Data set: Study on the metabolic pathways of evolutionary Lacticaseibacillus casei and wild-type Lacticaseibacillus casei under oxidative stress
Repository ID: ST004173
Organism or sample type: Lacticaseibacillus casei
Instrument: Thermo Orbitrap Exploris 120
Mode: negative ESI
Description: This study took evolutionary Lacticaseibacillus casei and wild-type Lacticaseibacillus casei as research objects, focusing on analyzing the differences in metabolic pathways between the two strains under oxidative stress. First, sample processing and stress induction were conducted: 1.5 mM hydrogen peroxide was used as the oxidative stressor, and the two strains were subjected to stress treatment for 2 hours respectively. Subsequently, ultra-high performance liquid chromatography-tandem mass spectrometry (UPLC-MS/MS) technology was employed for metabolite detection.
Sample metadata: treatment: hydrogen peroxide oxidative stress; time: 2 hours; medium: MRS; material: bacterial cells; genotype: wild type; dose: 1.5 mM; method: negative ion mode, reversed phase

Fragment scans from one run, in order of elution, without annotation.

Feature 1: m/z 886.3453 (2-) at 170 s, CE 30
# m/z (Th)|int
582.2194|9.6
710.2780|15.8
728.2872|49.9
729.2915|9.6
758.2954|13.1
769.2964|8.9
853.3244|9.7
853.8290|12.6
862.3349|76.5
862.8369|55.2
868.3530|13.1
871.3379|11.3
877.3401|16.2
877.8329|17.5
916.4019|8.9
996.3847|100.0
997.3906|36.8
1013.4083|8.3

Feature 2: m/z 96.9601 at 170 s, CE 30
# m/z (Th)|int
78.9590|42.5
96.9603|100.0

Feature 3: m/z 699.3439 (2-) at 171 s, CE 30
# m/z (Th)|int
185.0569|3.3
223.1197|1.6
230.1251|1.6
284.1364|3.6
285.1571|1.6
324.1306|1.8
341.1569|20.7
356.1939|5.2
357.1776|9.8
414.1992|5.3
513.2800|1.9
529.2372|4.2
582.2881|4.9
624.3111|2.8
657.3209|2.0
681.3339|13.0
682.3226|3.4
699.3431|100.0

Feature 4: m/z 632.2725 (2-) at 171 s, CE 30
# m/z (Th)|int
299.1358|6.4
329.1473|9.1
369.1895|9.3
386.1678|4.6
416.1993|11.6
427.1708|5.3
481.2438|8.7
523.1770|11.3
526.2283|6.3
538.2637|25.7
541.2535|10.7
545.2387|8.3
568.2728|64.5
570.2683|4.8
602.2610|27.1
614.2583|7.9
617.2469|16.6
632.2711|100.0

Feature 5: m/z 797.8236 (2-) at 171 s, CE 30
# m/z (Th)|int
337.1156|8.2
368.1574|7.1
452.1422|100.0
453.1451|13.0
464.1404|6.4
482.1519|16.6
550.2259|7.7
567.2635|11.3
758.8072|25.1
759.3060|11.3
773.8137|20.6
774.3109|14.6
788.8137|7.9
789.3159|5.4
1065.4716|66.2
1066.4741|25.2
1095.4824|32.8
1096.4829|12.3

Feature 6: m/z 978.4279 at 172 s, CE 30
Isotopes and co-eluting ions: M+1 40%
# m/z (Th)|int
119.0349|3.3
259.1411|21.1
370.1732|3.3
513.2280|2.1
530.2578|100.0
531.2599|5.1

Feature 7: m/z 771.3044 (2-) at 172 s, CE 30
# m/z (Th)|int
485.1986|10.7
500.2111|10.3
556.2366|17.0
596.2286|20.8
614.2548|8.2
625.2410|10.7
694.2440|100.0
695.2473|24.5
718.2725|76.4
718.7745|39.2
724.2939|30.1
725.2927|8.9
738.2717|26.3
739.2766|9.3
740.2885|15.2
740.7857|17.7
742.3007|82.5
743.3046|20.4

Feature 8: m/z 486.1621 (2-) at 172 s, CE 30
# m/z (Th)|int
110.0245|13.2
128.0354|100.0
145.0620|35.0
197.0571|12.6
238.0846|42.0
256.0963|16.5
357.1769|12.8
384.1534|66.3
398.1669|27.0
452.1780|29.7
495.1837|22.0
513.1927|31.2
600.2275|25.0
863.3486|31.0
864.3571|19.5
875.3519|19.8
893.3598|56.1
894.3645|29.2

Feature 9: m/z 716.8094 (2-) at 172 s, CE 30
# m/z (Th)|int
186.0883|31.7
296.1349|5.3
314.1468|53.0
315.1518|4.8
529.2159|12.2
529.7164|5.0
541.7142|8.5
550.2263|100.0
550.7272|44.9
559.2352|7.4
679.3050|8.6
707.8024|8.2
716.8103|9.4
790.3377|6.6
982.4354|5.8
1059.4370|5.5
1101.4597|54.1
1102.4617|23.1

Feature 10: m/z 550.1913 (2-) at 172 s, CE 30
# m/z (Th)|int
128.0353|53.5
145.0618|36.7
226.9469|17.9
238.0835|49.7
256.0941|16.5
366.1432|16.8
384.1530|20.6
512.2104|100.0
513.2098|22.7
641.2529|35.7
728.2841|19.4
973.4014|16.8
991.4131|44.6
992.4165|23.1
1003.4108|39.5
1004.4108|21.8
1021.4217|95.7
1022.4241|36.4

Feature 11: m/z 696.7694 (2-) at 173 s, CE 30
# m/z (Th)|int
153.0311|9.2
250.0468|17.4
256.0945|8.7
265.1316|6.7
268.0577|6.7
283.1409|14.6
393.1886|11.3
394.1844|6.3
411.1996|52.8
412.1877|49.7
510.2007|6.7
567.2616|11.7
578.2947|5.4
622.2828|12.9
677.2539|100.0
678.2647|34.7
679.2827|12.9
695.2678|6.3

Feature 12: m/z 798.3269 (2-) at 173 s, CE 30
# m/z (Th)|int
186.0885|19.4
314.1474|33.5
452.1422|100.0
453.1461|19.5
550.2266|78.3
550.7273|40.4
716.8085|14.6
753.3345|29.6
754.3480|24.2
758.8082|16.5
759.3051|15.0
773.8145|18.9
774.3126|13.8
1065.4713|60.2
1066.4760|32.3
1095.4814|22.8
1101.4612|48.0
1102.4637|28.7

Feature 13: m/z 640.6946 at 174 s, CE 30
# m/z (Th)|int
78.9590|100.0
96.9696|34.9
128.0353|9.1
167.0469|2.5
173.0934|4.5
185.0937|2.4
224.0687|2.1
241.0825|3.5
355.1624|19.2
356.1645|3.0
414.2020|2.9
466.1948|3.9
606.2874|2.8

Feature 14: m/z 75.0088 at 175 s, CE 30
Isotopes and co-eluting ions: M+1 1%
# m/z (Th)|int
47.0138|0.7
72.9931|1.8
75.0087|100.0

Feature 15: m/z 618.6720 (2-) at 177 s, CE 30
# m/z (Th)|int
225.0518|83.4
798.3248|31.4
816.3359|29.4
896.3113|35.8
914.3322|45.0
998.3812|29.0
1012.3411|34.0
1016.3908|23.9
1024.3910|37.7
1025.3795|36.7
1042.3972|100.0
1043.3917|68.3
1060.4070|93.5
1061.4111|47.0
1140.3784|37.5
1141.3738|24.4
1158.3848|75.0
1159.3853|26.5

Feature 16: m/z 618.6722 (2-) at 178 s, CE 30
# m/z (Th)|int
225.0519|76.0
226.0550|19.8
799.3309|39.3
817.3359|27.5
897.3091|30.2
915.3387|33.4
999.3870|32.0
1013.3273|25.0
1025.3829|40.0
1026.3699|35.8
1043.3965|100.0
1044.3877|53.5
1061.4122|93.2
1062.4137|28.3
1141.3748|36.9
1142.3854|21.5
1159.3873|76.2
1160.3958|22.5

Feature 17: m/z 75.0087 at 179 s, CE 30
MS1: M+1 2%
# m/z (Th)|int
47.0138|1.1
72.9931|2.0
75.0087|100.0

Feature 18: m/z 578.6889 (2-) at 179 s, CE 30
# m/z (Th)|int
126.0196|25.9
127.0515|10.5
128.0354|100.0
145.0619|11.5
146.0459|21.4
225.0518|77.9
404.1960|9.6
432.1870|20.3
450.1983|58.5
535.2548|9.5
798.3230|18.3
799.3108|18.5
816.3378|38.8
817.3352|13.5
834.3533|15.4
914.3165|12.2
1042.3976|14.8
1060.4091|15.3

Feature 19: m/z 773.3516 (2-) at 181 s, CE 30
# m/z (Th)|int
185.0929|13.8
201.1357|23.8
410.2045|13.3
550.2439|31.0
550.7430|13.4
563.2369|9.5
563.7378|8.6
585.7629|36.8
586.2645|22.5
663.2751|100.0
663.7741|81.0
664.2740|10.1
764.3464|40.2
764.8438|36.2
773.3596|8.6
1061.5017|8.5
1327.5450|10.4
1328.5498|8.4

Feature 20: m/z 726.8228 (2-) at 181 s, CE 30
# m/z (Th)|int
187.0722|10.9
243.1102|9.1
468.2119|10.8
525.2375|12.0
539.2482|31.7
560.7558|53.8
561.2569|19.8
589.2653|17.7
589.7681|9.5
611.7761|13.0
612.2791|10.4
654.7964|12.8
655.2939|9.3
702.8093|15.1
703.3083|14.9
711.8169|100.0
712.3181|62.7
1122.5203|15.8

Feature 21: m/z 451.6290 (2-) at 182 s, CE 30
# m/z (Th)|int
96.9696|100.0
116.0717|15.4
128.0352|23.8
214.0538|4.3
227.1045|15.4
371.1569|5.9
421.1792|4.6
516.1457|4.0
681.2399|6.9
707.2497|4.2
725.2626|6.1
742.2891|5.7
745.2388|3.5
771.2397|3.8
789.2615|7.1
790.2576|3.7
806.2808|5.9
807.2831|4.9

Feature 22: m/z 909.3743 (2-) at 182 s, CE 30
# m/z (Th)|int
323.1359|24.9
682.7859|7.5
733.2808|9.0
862.3693|9.6
862.8705|7.6
868.8712|7.6
877.3753|62.0
877.8733|49.6
888.3627|10.1
894.3721|9.2
894.8652|9.3
900.3690|9.9
900.8648|10.1
901.8629|12.6
902.3632|7.4
909.3681|100.0
1191.5459|7.1
1255.5349|10.0

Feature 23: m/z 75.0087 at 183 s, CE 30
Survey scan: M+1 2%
# m/z (Th)|int
47.0137|0.6
72.9931|1.6
75.0087|100.0

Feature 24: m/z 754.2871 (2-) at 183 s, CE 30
# m/z (Th)|int
264.0985|53.6
323.1363|87.0
506.2259|97.2
527.6932|31.2
621.7341|25.2
622.2368|42.1
685.2881|75.3
685.7889|47.7
700.2921|63.4
700.7949|28.1
710.3053|42.3
736.3845|56.8
739.2823|27.5
746.7714|36.4
747.2771|45.0
754.2975|100.0
945.3603|41.7
1056.3931|26.5

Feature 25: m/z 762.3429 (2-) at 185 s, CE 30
# m/z (Th)|int
539.2476|12.4
560.7554|10.4
596.2741|50.4
596.7750|22.5
610.2839|31.4
611.2863|8.3
617.2678|8.7
624.7848|18.0
647.2950|24.0
647.7963|10.0
690.3148|13.2
690.8143|8.2
732.2959|19.4
738.3306|14.3
738.8276|15.2
747.3358|100.0
747.8358|66.1
1193.5555|12.1

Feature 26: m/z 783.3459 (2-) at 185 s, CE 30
# m/z (Th)|int
243.1113|8.1
541.2615|13.9
581.7617|13.0
610.2809|6.4
617.2794|62.6
617.7828|17.4
645.7900|16.8
652.2969|9.8
668.3031|21.1
668.8057|9.7
711.3179|7.8
711.8178|7.4
759.3428|6.6
759.8303|10.4
768.3403|100.0
768.8412|67.6
769.3446|8.7
1235.5579|11.7

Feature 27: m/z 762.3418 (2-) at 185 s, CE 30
# m/z (Th)|int
243.1100|8.1
539.2480|10.3
561.2568|8.9
596.2745|19.7
596.7750|40.7
597.2760|17.7
610.2842|24.8
611.2859|17.1
625.2870|14.8
647.7973|19.1
690.8151|14.4
738.8309|17.0
739.3280|10.0
747.3376|17.1
747.8366|100.0
748.3369|42.0
748.8355|12.7
1194.5594|10.5

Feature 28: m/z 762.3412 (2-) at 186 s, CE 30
# m/z (Th)|int
243.1092|8.1
539.2468|12.9
560.7538|8.0
596.2731|49.8
596.7766|17.8
610.2841|32.8
611.2861|7.2
624.7852|13.5
625.2864|8.2
647.2948|21.4
647.7947|9.9
690.3127|11.7
738.3302|15.6
738.8285|12.1
747.3353|100.0
747.8353|67.5
866.3740|7.7
1193.5590|12.0

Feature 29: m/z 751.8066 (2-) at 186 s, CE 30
# m/z (Th)|int
167.0459|8.2
264.0992|12.0
323.1362|27.3
503.1994|18.1
597.2530|27.7
597.7388|10.9
645.7605|14.4
708.2935|10.0
720.7868|9.1
729.7930|100.0
730.2944|67.8
742.8014|9.3
751.8064|42.3
896.3753|25.7
897.3748|8.3
940.4122|9.9
1007.4049|14.6
1051.4244|9.6

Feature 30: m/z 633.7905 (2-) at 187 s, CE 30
# m/z (Th)|int
242.1162|17.7
258.1089|19.3
453.2219|17.5
524.7476|13.4
533.7487|13.5
539.2477|19.6
560.7560|54.0
561.2562|30.7
596.2727|14.2
610.2820|63.6
612.7798|19.1
615.2664|21.8
616.2629|22.8
624.7831|77.8
625.2856|53.0
633.7923|100.0
639.2890|14.6
798.3638|19.7
